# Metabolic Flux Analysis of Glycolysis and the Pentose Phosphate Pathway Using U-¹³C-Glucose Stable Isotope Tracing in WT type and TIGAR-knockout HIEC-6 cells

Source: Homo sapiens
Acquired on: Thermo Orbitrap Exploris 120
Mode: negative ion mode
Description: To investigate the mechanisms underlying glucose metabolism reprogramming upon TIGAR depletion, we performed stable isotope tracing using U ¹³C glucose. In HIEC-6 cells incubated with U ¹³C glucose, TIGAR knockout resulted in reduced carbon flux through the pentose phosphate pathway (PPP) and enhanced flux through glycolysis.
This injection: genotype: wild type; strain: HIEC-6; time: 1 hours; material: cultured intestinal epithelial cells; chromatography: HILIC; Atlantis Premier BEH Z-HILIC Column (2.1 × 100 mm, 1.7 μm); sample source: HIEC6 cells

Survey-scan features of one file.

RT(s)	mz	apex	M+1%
213	486.5538	2.2e5	-
213	203.0741	2.1e5	-
213	142.9249	2.1e5	-
213	180.8558	1.9e5	-
214	1004.0814	9.3e5	37
214	217.8539	8.5e5	-
214	558.4890	5.9e5	-
214	482.5592	5.2e5	-
214	710.3486	4.8e5	-
214	560.4862	3.8e5	-
214	856.2162	3.8e5	-
214	142.0510	3.8e5	-
214	816.2546	2.7e5	-
214	156.9446	2.4e5	-
214	200.8061	2.2e5	-
214	199.8511	2.2e5	-
214	118.8997	2.2e5	-
214	996.0941	2.1e5	-
214	179.8570	2.0e5	-
214	182.8345	1.7e5	-
214	153.8686	1.7e6	-
214	258.7642	1.5e6	-
214	332.6968	1.3e6	-
214	256.7671	1.2e6	-
214	334.6941	1.1e6	-
214	706.3541	8.3e5	-
214	160.9356	8.2e5	-
214	704.3568	7.8e5	-
214	1002.0840	7.7e5	25
214	330.6997	6.9e5	-
214	556.4917	6.3e5	-
214	708.3513	6.2e5	-
214	480.5619	5.5e5	-
214	336.6913	4.9e5	-
214	1000.0865	4.7e5	-
214	702.3596	4.4e5	-
214	323.1071	3.7e5	-
214	780.2866	3.6e5	61
214	1010.0730	3.3e5	-
214	112.8972	3.3e5	-
214	406.6293	3.2e5	-
214	157.8627	2.6e5	-
214	114.9207	2.6e5	-
214	262.7588	2.5e5	-
214	408.6268	2.5e5	-
214	636.4164	2.3e5	-
214	983.1517	1.9e5	-
214	1012.0700	1.9e5	-
214	712.3459	1.8e5	-
214	981.1539	1.7e5	-
214	155.8656	1.0e6	-
214	260.7614	9.5e5	-
214	112.8961	8.3e5	-
214	632.4215	7.1e5	-
214	1008.0758	6.4e5	-
214	819.2505	5.6e5	38
214	634.4189	4.7e5	-
214	484.5566	4.1e5	-
214	283.2643	4.1e5	-
214	817.2528	3.5e5	-
214	88.0404	3.3e5	-
214	858.2135	2.7e5	-
214	778.2893	2.6e5	-
214	779.2879	2.4e5	-
214	784.2812	2.0e5	-
214	998.0904	2.0e5	-
214	154.8688	1.8e5	-
214	177.9031	1.7e5	-
214	928.1521	1.7e5	-
214	114.9341	3.1e5	-
214	118.9269	1.7e5	-
215	187.8848	1.0e6	-
215	211.9292	9.0e5	11
215	117.9287	6.6e5	-
215	189.8818	5.7e5	-
215	210.9313	4.4e5	-
215	186.8869	4.2e5	-
215	114.0561	3.5e5	-
215	188.8840	3.1e5	-
215	356.7411	2.3e5	-
215	114.9195	2.3e5	-
215	143.8949	2.2e5	-
215	179.0561	1.5e6	-
215	85.0295	1.4e6	-
215	101.0244	1.4e6	-
215	119.0350	1.3e6	-
215	185.0762	6.3e5	-
215	123.0484	5.2e5	-
215	87.0087	4.3e5	-
215	280.8115	3.8e5	-
215	380.7858	3.2e5	-
215	552.6956	2.4e5	-
215	95.0138	2.2e5	-
215	284.8061	2.2e5	-
215	358.7384	1.7e5	-
215	724.6049	1.7e5	-
215	158.9889	1.4e6	-
215	112.9856	1.1e6	-
215	112.9225	6.1e5	-
215	306.8533	5.5e5	-
